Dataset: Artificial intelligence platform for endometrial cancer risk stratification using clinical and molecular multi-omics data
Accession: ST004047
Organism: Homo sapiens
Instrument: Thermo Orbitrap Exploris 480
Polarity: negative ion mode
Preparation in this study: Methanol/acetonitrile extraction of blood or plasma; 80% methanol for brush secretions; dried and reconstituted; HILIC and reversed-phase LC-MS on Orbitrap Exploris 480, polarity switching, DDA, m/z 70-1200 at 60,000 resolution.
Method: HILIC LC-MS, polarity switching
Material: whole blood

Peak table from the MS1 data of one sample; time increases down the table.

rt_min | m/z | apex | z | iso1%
7.07 | 582.979 | 1.9e6 | - | -
7.07 | 746.986 | 1.7e6 | - | -
7.07 | 396.992 | 1.5e6 | - | -
7.07 | 353.027 | 8.6e5 | - | -
7.07 | 448.953 | 6.4e5 | - | -
7.07 | 939.976 | 5.7e5 | - | -
7.07 | 422.054 | 5.7e5 | - | -
7.08 | 103.040 | 1.1e6 | - | -
7.08 | 1039.030 | 6.7e5 | - | -
7.10 | 769.059 | 3.0e6 | 1 | 30
7.10 | 645.046 | 1.0e6 | - | -
7.10 | 481.040 | 7.7e5 | - | -
7.10 | 659.075 | 7.5e5 | - | -
7.10 | 399.037 | 6.8e5 | - | -
7.10 | 727.050 | 5.2e5 | - | -
7.10 | 979.947 | 4.9e5 | - | -
7.11 | 197.054 | 8.9e6 | - | -
7.11 | 605.054 | 7.8e6 | 1 | 20
7.11 | 687.057 | 6.1e6 | 1 | 16
7.11 | 211.070 | 4.7e6 | - | -
7.11 | 793.021 | 2.6e6 | 1 | 25
7.11 | 711.018 | 2.1e6 | 1 | 25
7.11 | 293.016 | 1.9e6 | - | -
7.11 | 875.024 | 1.8e6 | 1 | 24
7.11 | 171.078 | 1.3e6 | - | -
7.11 | 457.022 | 1.2e6 | - | -
7.11 | 577.072 | 1.2e6 | - | -
7.11 | 539.025 | 9.7e5 | - | -
7.11 | 533.109 | 9.6e5 | - | -
7.11 | 703.031 | 8.9e5 | - | -
7.11 | 271.034 | 8.9e5 | - | -
7.11 | 189.088 | 8.7e5 | - | -
7.11 | 741.077 | 8.7e5 | - | -
7.11 | 524.995 | 8.3e5 | - | -
7.11 | 808.995 | 7.4e5 | - | -
7.11 | 555.090 | 7.1e5 | - | -
7.11 | 818.992 | 6.9e5 | - | -
7.11 | 511.127 | 6.6e5 | - | -
7.11 | 777.991 | 6.4e5 | - | -
7.11 | 141.030 | 5.2e5 | - | -
7.11 | 823.082 | 5.1e5 | - | -
7.11 | 695.989 | 4.9e5 | - | -
7.11 | 890.998 | 4.8e5 | - | -
7.12 | 237.049 | 1.4e6 | - | -
7.12 | 375.019 | 1.2e6 | - | -
7.12 | 563.043 | 1.0e6 | - | -
7.12 | 621.028 | 9.6e5 | - | -
7.12 | 785.034 | 5.7e5 | - | -
7.13 | 957.027 | 1.2e6 | 1 | 38
7.13 | 242.000 | 8.6e5 | - | -
7.13 | 1024.942 | 6.3e5 | - | -
7.13 | 785.977 | 5.3e5 | - | -
7.14 | 285.989 | 3.5e6 | - | -
7.14 | 325.114 | 1.4e6 | - | -
7.14 | 236.065 | 1.2e6 | - | -
7.14 | 803.962 | 1.0e6 | 2 | 48
7.14 | 1114.932 | 6.0e5 | - | -
7.14 | 794.966 | 5.4e5 | - | -
7.14 | 586.974 | 5.0e5 | - | -
7.15 | 696.989 | 1.8e6 | - | -
7.15 | 627.975 | 7.8e5 | - | -
7.15 | 721.959 | 6.9e5 | - | -
7.15 | 104.035 | 6.4e5 | - | -
7.15 | 239.077 | 5.8e5 | - | -
7.15 | 966.958 | 5.8e5 | - | -
7.15 | 676.964 | 5.6e5 | - | -
7.16 | 181.009 | 3.1e6 | - | -
7.16 | 938.948 | 6.3e5 | - | -
7.17 | 762.960 | 1.7e6 | - | -
7.17 | 778.993 | 1.5e6 | - | -
7.17 | 263.012 | 1.4e6 | - | -
7.17 | 680.957 | 1.1e6 | - | -
7.17 | 897.945 | 6.6e5 | - | -
7.17 | 811.947 | 6.1e5 | - | -
7.17 | 763.462 | 5.9e5 | - | -
7.17 | 815.943 | 5.2e5 | - | -
7.18 | 99.006 | 6.1e6 | - | -
7.18 | 614.986 | 1.0e6 | - | -
7.18 | 532.983 | 6.4e5 | - | -
7.18 | 166.994 | 4.8e5 | - | -
7.21 | 346.056 | 1.9e6 | - | -
7.21 | 770.945 | 7.6e5 | - | -
7.23 | 141.011 | 2.1e6 | - | -
7.23 | 508.965 | 1.0e6 | - | -
7.23 | 856.944 | 5.9e5 | - | -
7.23 | 426.961 | 5.0e5 | - | -
7.24 | 688.943 | 5.2e5 | - | -
7.24 | 712.963 | 5.0e5 | - | -
7.25 | 450.980 | 5.6e5 | - | -
7.27 | 99.006 | 4.6e6 | 1 | 5
7.27 | 425.005 | 1.3e6 | 1 | 19
7.27 | 507.008 | 7.9e5 | - | -
7.28 | 343.002 | 2.7e6 | - | -
7.28 | 589.011 | 5.1e5 | - | -
7.29 | 119.017 | 1.4e6 | - | -
7.29 | 75.009 | 7.5e5 | - | -
7.31 | 172.958 | 8.2e6 | - | -
7.31 | 196.994 | 4.5e6 | - | -
7.31 | 154.947 | 3.9e6 | - | -
7.31 | 99.007 | 3.2e6 | - | -
7.31 | 232.925 | 2.1e6 | - | -
7.31 | 182.032 | 2.1e6 | - | -
7.31 | 178.984 | 1.2e6 | - | -
7.31 | 103.040 | 1.1e6 | - | -
7.31 | 74.025 | 1.1e6 | - | -
7.31 | 221.031 | 8.5e5 | - | -
7.31 | 256.961 | 8.5e5 | - | -
7.31 | 194.906 | 8.0e5 | - | -
7.31 | 134.047 | 6.7e5 | - | -
7.32 | 145.062 | 3.7e6 | - | -
7.32 | 195.051 | 2.4e6 | - | -
7.32 | 131.083 | 1.7e6 | - | -
7.32 | 116.929 | 1.6e6 | - | -
7.32 | 165.005 | 1.3e6 | - | -
7.32 | 767.044 | 1.1e6 | - | -
7.32 | 215.033 | 9.3e5 | - | -
7.32 | 128.035 | 8.9e5 | - | -
7.32 | 873.009 | 7.6e5 | - | -
7.32 | 139.026 | 7.5e5 | - | -
7.32 | 104.035 | 7.3e5 | - | -
7.32 | 318.020 | 6.5e5 | - | -
7.32 | 165.040 | 6.4e5 | - | -
7.32 | 127.051 | 6.3e5 | - | -
7.32 | 118.051 | 6.1e5 | - | -
7.32 | 124.007 | 5.8e5 | - | -
7.32 | 93.046 | 5.6e5 | - | -
7.32 | 275.014 | 5.5e5 | - | -
7.32 | 135.030 | 5.5e5 | - | -
7.32 | 72.993 | 5.2e5 | - | -
7.32 | 87.009 | 5.2e5 | - | -
7.33 | 521.035 | 8.2e6 | - | -
7.33 | 315.041 | 8.0e6 | 1 | 11
7.33 | 175.072 | 4.9e6 | - | -
7.33 | 603.038 | 4.4e6 | 1 | 16
7.33 | 685.041 | 3.7e6 | 1 | 15
7.33 | 157.062 | 3.6e6 | - | -
7.33 | 255.233 | 3.3e6 | 1 | 19
7.33 | 679.024 | 3.2e6 | - | -
7.33 | 279.233 | 1.9e6 | - | -
7.33 | 166.984 | 1.6e6 | - | -
7.33 | 120.013 | 1.3e6 | - | -
7.33 | 761.027 | 1.2e6 | - | -
7.33 | 281.249 | 1.1e6 | - | -
7.33 | 283.264 | 1.0e6 | - | -
7.33 | 619.011 | 8.7e5 | - | -
7.33 | 308.099 | 6.2e5 | - | -
7.33 | 101.024 | 5.7e5 | - | -
7.34 | 597.022 | 7.9e6 | - | -
7.34 | 344.998 | 2.9e6 | - | -
7.34 | 737.047 | 2.5e6 | - | -
7.34 | 309.170 | 2.1e6 | - | -
7.34 | 455.006 | 1.7e6 | - | -
7.34 | 174.041 | 1.4e6 | - | -
7.35 | 731.031 | 6.3e6 | - | -
7.35 | 354.021 | 5.4e6 | - | -
7.35 | 373.003 | 4.8e6 | - | -
7.35 | 693.084 | 3.5e6 | - | -
7.35 | 448.990 | 3.0e6 | - | -
7.36 | 709.048 | 7.8e6 | 1 | 30
7.36 | 671.102 | 6.3e6 | - | -
7.36 | 1001.138 | 4.2e6 | - | -
7.37 | 704.035 | 5.2e6 | 1 | 55
7.37 | 353.018 | 4.4e6 | - | -
7.37 | 165.014 | 4.0e6 | - | -
7.38 | 979.156 | 6.6e6 | - | -
7.38 | 211.070 | 3.4e6 | - | -
7.38 | 332.039 | 3.3e6 | - | -
7.38 | 145.038 | 2.3e6 | - | -
7.39 | 201.088 | 8.9e6 | - | -
7.39 | 171.078 | 8.0e6 | - | -
7.39 | 71.457 | 4.4e6 | - | -
7.39 | 88.041 | 4.2e6 | - | -
7.39 | 719.000 | 3.4e6 | - | -
7.39 | 625.112 | 3.3e6 | - | -
7.39 | 941.206 | 3.2e6 | - | -
7.39 | 214.003 | 2.9e6 | - | -
7.39 | 647.096 | 2.9e6 | - | -
7.39 | 267.029 | 2.7e6 | - | -
7.39 | 88.040 | 2.7e6 | - | -
7.40 | 189.088 | 6.8e6 | - | -
7.40 | 494.049 | 5.5e6 | - | -
7.40 | 505.040 | 5.3e6 | - | -
7.40 | 301.036 | 5.1e6 | - | -
7.40 | 72.770 | 4.7e6 | - | -
7.40 | 913.210 | 4.5e6 | - | -
7.40 | 143.083 | 4.4e6 | - | -
7.40 | 73.899 | 2.4e6 | - | -
7.40 | 73.022 | 1.9e6 | - | -
7.42 | 229.083 | 8.8e6 | - | -
7.42 | 1033.069 | 7.4e6 | - | -
7.42 | 628.141 | 7.0e6 | - | -
7.42 | 697.017 | 5.8e6 | - | -
7.42 | 166.008 | 4.8e6 | - | -
7.42 | 285.041 | 4.5e6 | - | -
7.42 | 663.061 | 4.4e6 | - | -
7.42 | 685.040 | 3.1e6 | - | -
7.42 | 73.230 | 3.0e6 | - | -
7.43 | 1017.103 | 6.6e6 | - | -
7.43 | 355.005 | 4.3e6 | - | -
7.43 | 145.098 | 3.2e6 | - | -
7.44 | 283.025 | 6.7e6 | - | -
7.44 | 329.004 | 4.4e6 | - | -
7.44 | 204.107 | 3.9e6 | - | -
7.45 | 366.986 | 8.0e6 | - | -
7.45 | 527.022 | 3.4e6 | - | -
7.46 | 173.009 | 7.8e6 | - | -
7.46 | 343.029 | 3.7e6 | - | -
7.46 | 354.021 | 3.5e6 | - | -
7.47 | 373.003 | 3.0e6 | - | -
7.47 | 448.989 | 2.9e6 | 1 | 12
7.47 | 347.040 | 2.4e6 | - | -
7.47 | 341.999 | 2.1e6 | - | -
7.47 | 175.072 | 1.9e6 | - | -
7.47 | 300.005 | 1.8e6 | - | -
7.47 | 679.024 | 1.7e6 | 1 | 25
7.47 | 239.017 | 1.7e6 | - | -
7.47 | 133.014 | 1.5e6 | - | -
7.48 | 439.032 | 7.3e6 | - | -
7.48 | 315.041 | 6.1e6 | - | -
7.48 | 597.022 | 4.3e6 | 1 | 23
7.48 | 521.035 | 3.7e6 | - | -
7.48 | 603.039 | 1.5e6 | - | -
7.48 | 455.006 | 1.2e6 | - | -
7.49 | 99.006 | 2.9e6 | - | -
7.49 | 255.060 | 1.6e6 | - | -
7.49 | 181.009 | 1.4e6 | - | -
7.49 | 369.022 | 8.6e5 | - | -
7.49 | 537.009 | 6.7e5 | - | -
7.49 | 737.047 | 6.7e5 | - | -
7.49 | 427.020 | 5.9e5 | - | -
7.49 | 761.026 | 5.1e5 | - | -
7.49 | 694.998 | 5.1e5 | - | -
7.50 | 387.026 | 6.8e6 | 1 | 13
7.50 | 295.005 | 4.2e6 | - | -
7.50 | 197.054 | 3.1e6 | - | -
7.50 | 213.002 | 2.4e6 | - | -
7.50 | 398.990 | 1.6e6 | 1 | 14
7.50 | 156.991 | 1.5e6 | - | -
7.50 | 551.032 | 1.0e6 | 1 | 25
7.50 | 260.999 | 9.4e5 | - | -
7.50 | 307.078 | 8.9e5 | - | -
7.50 | 480.993 | 7.9e5 | - | -
7.50 | 377.008 | 7.6e5 | - | -
7.50 | 403.000 | 5.4e5 | - | -
7.50 | 633.035 | 5.3e5 | - | -
7.50 | 234.984 | 4.7e5 | - | -
7.51 | 223.020 | 5.0e6 | 1 | 7
7.51 | 316.987 | 1.6e6 | - | -
7.51 | 277.042 | 1.4e6 | - | -
7.51 | 215.033 | 1.3e6 | - | -
7.51 | 116.973 | 1.1e6 | - | -
7.51 | 187.007 | 8.2e5 | - | -
7.51 | 279.057 | 8.0e5 | - | -
7.51 | 172.991 | 7.4e5 | - | -
7.51 | 574.993 | 7.3e5 | - | -
7.51 | 130.087 | 6.6e5 | - | -
7.51 | 126.905 | 6.3e5 | - | -
7.51 | 414.987 | 5.6e5 | - | -
7.51 | 509.022 | 5.5e5 | - | -
7.51 | 310.979 | 4.8e5 | - | -
7.53 | 154.062 | 3.2e6 | 1 | 8
7.53 | 469.029 | 2.6e6 | 1 | 15
7.53 | 195.051 | 1.6e6 | - | -
7.53 | 145.062 | 9.7e5 | - | -
7.53 | 328.984 | 9.5e5 | - | -
7.53 | 492.990 | 7.5e5 | 1 | 16
7.53 | 171.027 | 5.3e5 | - | -
7.54 | 78.959 | 8.8e6 | - | -
7.54 | 116.929 | 1.8e6 | - | -
7.54 | 410.987 | 1.1e6 | 1 | 19
7.54 | 492.953 | 5.6e5 | - | -
7.55 | 141.011 | 7.7e5 | - | -
7.55 | 476.988 | 5.9e5 | - | -
7.55 | 426.022 | 4.8e5 | - | -
7.56 | 127.001 | 9.9e5 | - | -
7.56 | 345.015 | 9.8e5 | 1 | 13
7.56 | 470.971 | 5.8e5 | - | -
7.57 | 99.006 | 2.9e6 | 1 | 3
7.57 | 116.929 | 1.8e6 | - | -
7.57 | 141.023 | 9.6e5 | - | -
7.57 | 141.010 | 8.7e5 | - | -
7.57 | 498.970 | 5.9e5 | - | -
7.57 | 263.013 | 4.8e5 | - | -
7.58 | 239.115 | 5.0e5 | - | -
7.59 | 282.958 | 8.4e6 | 1 | 5
7.59 | 446.964 | 2.0e6 | - | -
7.59 | 550.949 | 7.3e5 | 1 | 17
7.59 | 73.030 | 6.8e5 | - | -
7.60 | 178.973 | 5.7e6 | 1 | 3
7.60 | 364.961 | 3.9e6 | 1 | 7
7.60 | 200.955 | 2.1e6 | - | -
7.60 | 135.030 | 5.0e5 | - | -
7.60 | 386.943 | 4.9e5 | - | -
7.61 | 182.032 | 1.3e6 | - | -
7.61 | 380.935 | 5.1e5 | - | -
7.62 | 298.932 | 1.0e6 | - | -
7.64 | 103.040 | 1.3e6 | - | -
7.64 | 246.981 | 1.2e6 | - | -
7.64 | 116.072 | 9.1e5 | - | -
7.64 | 74.025 | 8.9e5 | - | -
7.64 | 468.946 | 7.2e5 | - | -
7.65 | 117.067 | 1.2e6 | - | -
7.67 | 260.976 | 1.5e6 | - | -
7.67 | 632.952 | 6.1e5 | 1 | 19
7.68 | 528.967 | 9.7e5 | 1 | 14
7.68 | 80.917 | 6.2e5 | - | -
7.69 | 165.005 | 4.7e5 | - | -
7.70 | 238.910 | 5.4e5 | - | -
7.71 | 75.009 | 8.0e5 | - | -
7.72 | 506.902 | 7.1e5 | - | -
7.74 | 88.040 | 8.3e5 | - | -
7.76 | 117.067 | 1.0e6 | - | -
7.79 | 74.025 | 7.3e5 | - | -
7.80 | 116.929 | 2.0e6 | - | -
7.80 | 342.895 | 1.2e6 | - | -
7.80 | 424.899 | 9.2e5 | - | -
7.81 | 260.892 | 1.4e6 | - | -
7.81 | 216.928 | 9.8e5 | - | -
7.81 | 198.918 | 7.9e5 | - | -
7.81 | 176.936 | 5.3e5 | - | -
7.81 | 484.836 | 4.7e5 | - | -
7.82 | 80.917 | 6.1e5 | - | -
7.82 | 259.022 | 5.2e5 | - | -
7.84 | 187.007 | 7.9e5 | - | -
7.84 | 366.985 | 7.7e5 | - | -
7.84 | 172.991 | 7.2e5 | - | -
7.84 | 373.003 | 6.4e5 | - | -
7.84 | 300.005 | 5.0e5 | - | -
7.84 | 167.021 | 4.9e5 | - | -
7.84 | 217.030 | 4.8e5 | - | -
7.84 | 347.003 | 4.7e5 | - | -
7.85 | 215.033 | 1.3e6 | - | -
7.85 | 88.040 | 8.8e5 | - | -
7.85 | 74.025 | 7.8e5 | - | -
7.85 | 128.035 | 7.4e5 | - | -
7.90 | 74.025 | 7.3e5 | - | -
7.91 | 103.040 | 1.0e6 | - | -
7.91 | 307.151 | 6.7e5 | 1 | 14
7.95 | 117.067 | 9.5e5 | - | -
7.95 | 138.971 | 5.2e5 | - | -
7.96 | 80.917 | 7.6e5 | - | -
7.99 | 78.919 | 7.1e5 | - | -
8.01 | 116.929 | 2.1e6 | - | -
8.01 | 103.040 | 1.0e6 | - | -
8.06 | 88.040 | 8.2e5 | - | -
8.07 | 140.012 | 6.5e5 | - | -
8.09 | 103.040 | 1.1e6 | - | -
8.12 | 117.067 | 8.2e5 | - | -
8.12 | 146.966 | 6.4e5 | - | -
8.12 | 293.136 | 5.1e5 | - | -
8.15 | 88.040 | 7.9e5 | - | -
8.16 | 116.072 | 6.7e5 | - | -
8.18 | 351.012 | 2.7e6 | 1 | 12
8.18 | 215.033 | 1.4e6 | - | -
8.18 | 433.014 | 9.9e5 | - | -
8.18 | 164.012 | 8.1e5 | - | -
8.18 | 187.007 | 6.6e5 | - | -
8.18 | 330.034 | 6.6e5 | 1 | 16
8.18 | 126.905 | 6.4e5 | - | -
8.18 | 172.991 | 6.2e5 | - | -
8.18 | 366.986 | 5.2e5 | - | -
8.18 | 217.030 | 4.9e5 | - | -
8.19 | 75.009 | 8.7e5 | - | -
8.19 | 116.072 | 8.0e5 | - | -
8.22 | 78.919 | 6.6e5 | - | -
8.23 | 101.024 | 4.9e5 | - | -
8.25 | 307.151 | 7.2e5 | 1 | 16
8.28 | 88.040 | 8.0e5 | - | -
8.32 | 78.919 | 6.1e5 | - | -
8.35 | 103.040 | 1.1e6 | - | -
8.37 | 116.072 | 8.3e5 | - | -
8.44 | 103.040 | 1.3e6 | - | -
8.47 | 78.959 | 5.0e6 | - | -
8.48 | 116.929 | 1.9e6 | - | -
8.51 | 329.030 | 6.7e6 | 1 | 13
8.51 | 313.065 | 3.0e6 | 1 | 9
8.51 | 351.012 | 2.6e6 | - | -
8.51 | 313.053 | 2.1e6 | 1 | 19
8.51 | 187.007 | 1.3e6 | - | -
8.51 | 335.047 | 1.3e6 | - | -
8.51 | 167.021 | 1.1e6 | - | -
8.51 | 130.087 | 8.2e5 | - | -
8.51 | 357.029 | 7.8e5 | - | -
8.51 | 335.035 | 7.2e5 | - | -
8.51 | 164.012 | 6.2e5 | - | -
8.51 | 855.850 | 5.1e5 | - | -
8.51 | 366.986 | 4.8e5 | - | -
8.54 | 101.024 | 5.2e5 | - | -
8.55 | 103.040 | 1.3e6 | - | -
8.55 | 75.009 | 1.1e6 | - | -
8.55 | 90.028 | 5.9e5 | - | -
8.63 | 78.959 | 3.9e6 | - | -
8.63 | 73.030 | 6.5e5 | - | -
8.71 | 74.025 | 9.1e5 | - | -
8.71 | 116.072 | 6.4e5 | - | -
8.73 | 80.917 | 6.1e5 | - | -
8.73 | 73.030 | 6.1e5 | - | -
8.74 | 75.009 | 1.1e6 | - | -
8.74 | 88.040 | 9.0e5 | - | -
8.77 | 116.928 | 1.3e6 | - | -
